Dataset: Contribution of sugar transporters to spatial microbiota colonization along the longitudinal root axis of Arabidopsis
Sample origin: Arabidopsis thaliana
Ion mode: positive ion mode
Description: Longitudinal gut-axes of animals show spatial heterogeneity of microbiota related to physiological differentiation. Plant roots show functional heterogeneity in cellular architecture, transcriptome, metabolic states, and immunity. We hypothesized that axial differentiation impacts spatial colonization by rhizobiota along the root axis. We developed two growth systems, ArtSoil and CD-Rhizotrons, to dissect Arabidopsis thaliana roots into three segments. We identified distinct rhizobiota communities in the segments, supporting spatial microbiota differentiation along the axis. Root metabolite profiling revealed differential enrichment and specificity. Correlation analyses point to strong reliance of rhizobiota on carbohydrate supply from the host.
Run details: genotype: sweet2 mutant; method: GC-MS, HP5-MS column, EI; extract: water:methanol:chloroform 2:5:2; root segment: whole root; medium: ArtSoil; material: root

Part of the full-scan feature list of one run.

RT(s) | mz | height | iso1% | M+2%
676 | 113.0 | 2.6e3 | - | -
676 | 83.0 | 2.6e3 | - | -
676 | 85.0 | 4.6e3 | - | -
677 | 283.1 | 3.0e3 | - | -
677 | 170.0 | 2.5e3 | - | -
677 | 237.1 | 4.4e3 | - | -
677 | 186.0 | 7.3e3 | - | -
677 | 276.1 | 6.1e3 | 31 | 11
677 | 297.1 | 2.6e3 | 24 | -
679 | 232.1 | 8.2e3 | 24 | 12
679 | 144.2 | 7.4e3 | - | -
679 | 116.0 | 3.9e3 | - | -
679 | 87.0 | 3.8e3 | - | -
679 | 132.0 | 3.7e3 | - | -
680 | 216.1 | 2.3e4 | 23 | 12
680 | 246.1 | 2.2e4 | - | -
680 | 143.0 | 1.9e4 | - | -
680 | 100.1 | 1.8e4 | - | -
680 | 172.1 | 1.5e4 | - | -
680 | 130.0 | 1.4e4 | - | -
680 | 133.0 | 1.3e4 | - | -
680 | 146.1 | 8.6e3 | - | -
680 | 214.1 | 5.9e3 | - | -
680 | 114.0 | 5.4e3 | - | -
680 | 221.1 | 4.5e3 | - | -
680 | 101.0 | 4.0e3 | - | -
680 | 68.1 | 3.5e3 | - | -
680 | 219.0 | 3.3e3 | - | -
680 | 142.1 | 1.5e4 | - | -
680 | 247.1 | 6.6e3 | - | -
680 | 144.7 | 5.5e3 | - | -
680 | 102.0 | 3.3e3 | - | -
680 | 248.1 | 2.7e3 | - | -
682 | 299.0 | 4.7e3 | 27 | 17
682 | 144.0 | 6.4e3 | - | -
683 | 252.0 | 4.4e3 | - | -
683 | 96.1 | 3.4e3 | - | -
683 | 87.0 | 2.6e3 | - | -
683 | 117.0 | 2.5e4 | 14 | 9
683 | 229.1 | 1.8e4 | 26 | -
683 | 159.1 | 1.7e4 | 15 | 8
683 | 231.1 | 1.7e4 | 21 | 9
683 | 95.0 | 3.6e3 | - | -
683 | 201.1 | 3.3e3 | - | -
683 | 245.1 | 1.8e4 | 22 | 9
683 | 157.1 | 1.6e4 | 18 | -
683 | 83.1 | 1.5e4 | - | -
683 | 213.1 | 1.4e4 | 19 | -
683 | 111.1 | 1.2e4 | - | -
683 | 115.1 | 1.0e4 | - | -
683 | 143.0 | 9.8e3 | - | -
683 | 139.1 | 9.2e3 | - | -
683 | 216.1 | 7.8e3 | - | -
683 | 132.0 | 7.2e3 | - | -
683 | 109.1 | 7.2e3 | - | -
683 | 217.1 | 5.3e3 | - | -
683 | 215.1 | 5.0e3 | - | -
683 | 113.0 | 3.1e3 | - | -
683 | 141.0 | 2.5e3 | - | -
684 | 199.0 | 3.4e3 | - | -
684 | 95.1 | 2.6e3 | - | -
684 | 171.0 | 1.3e4 | - | -
684 | 172.0 | 2.9e3 | - | -
684 | 100.0 | 5.5e3 | - | -
684 | 329.1 | 3.1e3 | - | -
687 | 107.0 | 5.2e3 | - | -
688 | 221.1 | 4.1e3 | - | -
688 | 278.2 | 7.9e3 | 31 | 9
688 | 146.1 | 6.0e3 | - | -
688 | 120.0 | 8.7e3 | 13 | -
689 | 243.1 | 2.9e3 | - | -
689 | 245.1 | 2.6e3 | - | -
689 | 271.0 | 3.5e3 | - | -
690 | 140.0 | 3.7e3 | - | -
691 | 239.0 | 1.6e4 | 20 | 14
691 | 342.1 | 8.2e3 | 36 | 18
691 | 84.1 | 3.8e3 | - | -
691 | 142.0 | 2.7e3 | - | -
692 | 447.1 | 8.1e3 | 35 | 28
692 | 220.1 | 5.0e3 | - | -
692 | 205.1 | 5.2e3 | 22 | -
692 | 292.1 | 9.8e3 | 33 | 16
692 | 231.1 | 2.5e3 | - | -
693 | 83.0 | 4.0e3 | - | -
693 | 191.0 | 4.3e3 | 23 | -
694 | 232.0 | 6.5e3 | 25 | 17
694 | 242.1 | 4.1e3 | - | -
694 | 214.0 | 3.8e3 | - | -
694 | 275.0 | 3.1e3 | 29 | -
694 | 186.0 | 3.1e3 | - | -
695 | 217.0 | 4.7e3 | - | -
696 | 220.1 | 1.0e4 | - | -
696 | 218.1 | 9.1e3 | - | -
696 | 243.1 | 6.7e3 | 25 | -
697 | 207.0 | 1.1e4 | 22 | 15
697 | 295.1 | 8.4e3 | 30 | 21
697 | 341.0 | 7.7e3 | 26 | 24
697 | 355.1 | 5.3e3 | - | -
697 | 324.9 | 2.9e3 | 22 | -
697 | 267.0 | 2.8e3 | - | -
698 | 281.0 | 4.0e3 | - | -
698 | 219.1 | 6.8e3 | - | -
700 | 83.1 | 3.6e3 | - | -
701 | 115.0 | 4.9e3 | - | -
701 | 362.1 | 4.8e3 | - | -
701 | 232.0 | 3.6e3 | 28 | 13
702 | 292.1 | 1.0e4 | 32 | 17
702 | 205.1 | 6.0e3 | 23 | -
702 | 220.1 | 5.5e3 | - | -
702 | 102.0 | 2.5e3 | - | -
702 | 204.0 | 5.1e3 | - | -
704 | 383.2 | 4.2e3 | 29 | 15
704 | 169.1 | 4.1e3 | - | -
705 | 247.1 | 5.5e3 | 25 | 15
705 | 203.0 | 2.8e3 | - | -
705 | 447.1 | 2.7e3 | 32 | 26
705 | 129.0 | 8.8e3 | - | -
705 | 157.0 | 2.8e3 | - | -
705 | 198.0 | 4.9e3 | - | -
705 | 156.0 | 4.0e3 | - | -
705 | 155.1 | 3.4e3 | - | -
705 | 114.1 | 3.0e3 | - | -
706 | 257.1 | 4.9e3 | 29 | 29
706 | 185.0 | 2.7e3 | - | -
707 | 224.0 | 3.3e3 | - | -
707 | 383.2 | 2.3e4 | 30 | 12
707 | 363.1 | 1.9e4 | 26 | 7
707 | 110.0 | 5.2e3 | - | -
707 | 70.0 | 5.1e3 | - | -
708 | 115.1 | 1.1e4 | - | -
708 | 314.1 | 4.5e3 | - | -
708 | 211.0 | 2.9e3 | 23 | 29
708 | 100.0 | 8.5e3 | - | -
708 | 315.1 | 8.4e3 | 30 | 17
708 | 116.1 | 8.4e3 | - | -
708 | 102.1 | 7.1e3 | - | -
708 | 103.0 | 6.3e3 | - | -
708 | 117.0 | 6.0e3 | - | -
708 | 105.0 | 5.0e3 | - | -
708 | 104.0 | 3.3e3 | - | -
708 | 328.1 | 2.5e3 | - | -
708 | 133.0 | 1.5e4 | - | -
708 | 84.1 | 9.9e3 | - | -
708 | 250.1 | 7.3e3 | 24 | 10
708 | 91.0 | 6.7e3 | 13 | -
708 | 132.0 | 6.0e3 | - | -
708 | 118.0 | 3.6e3 | - | -
708 | 71.1 | 2.5e3 | - | -
708 | 146.1 | 5.2e3 | - | -
709 | 153.0 | 2.6e3 | - | -
709 | 184.0 | 9.8e3 | - | -
709 | 369.1 | 4.5e3 | 27 | 10
710 | 272.1 | 4.6e3 | 30 | 18
715 | 128.0 | 4.5e3 | - | -
715 | 70.0 | 2.7e3 | - | -
715 | 116.0 | 1.7e4 | - | -
715 | 130.0 | 1.6e4 | - | -
715 | 74.1 | 9.5e3 | - | -
715 | 132.0 | 4.6e3 | - | -
715 | 186.0 | 3.2e3 | - | -
715 | 144.0 | 2.7e3 | - | -
716 | 143.1 | 4.5e3 | - | -
716 | 244.0 | 4.2e3 | - | -
716 | 141.0 | 3.6e3 | - | -
716 | 233.1 | 2.9e3 | - | -
716 | 231.1 | 6.0e3 | - | -
716 | 118.0 | 5.1e3 | - | -
716 | 261.1 | 4.4e3 | 24 | 15
716 | 117.0 | 2.4e4 | - | -
716 | 234.1 | 1.4e4 | 23 | 12
716 | 205.1 | 2.3e4 | 21 | -
716 | 393.1 | 2.8e3 | 33 | 27
716 | 191.0 | 6.4e3 | 22 | -
716 | 221.0 | 2.6e3 | - | -
717 | 218.1 | 5.9e3 | - | -
717 | 217.1 | 1.1e4 | - | -
718 | 155.1 | 4.9e3 | - | -
718 | 125.0 | 2.6e3 | - | -
719 | 227.1 | 1.1e4 | 24 | 13
719 | 139.0 | 2.8e3 | - | -
719 | 211.0 | 1.1e4 | 20 | 15
719 | 344.2 | 7.1e3 | 36 | 21
719 | 301.1 | 5.1e3 | 30 | 19
719 | 154.0 | 4.0e3 | - | -
720 | 283.0 | 3.7e3 | - | -
721 | 157.0 | 5.7e3 | - | -
722 | 156.1 | 1.4e4 | - | -
722 | 327.1 | 3.4e3 | 31 | -
724 | 244.1 | 3.9e3 | - | -
725 | 217.1 | 9.8e3 | - | -
727 | 159.1 | 7.9e3 | - | -
727 | 186.1 | 4.4e3 | - | -
728 | 188.0 | 4.7e3 | - | -
728 | 170.1 | 3.4e3 | - | -
728 | 70.1 | 1.7e4 | - | -
728 | 102.0 | 8.9e3 | - | -
728 | 115.0 | 7.5e3 | - | -
728 | 216.1 | 6.6e3 | - | -
728 | 162.1 | 6.2e3 | - | -
728 | 243.1 | 6.2e3 | - | -
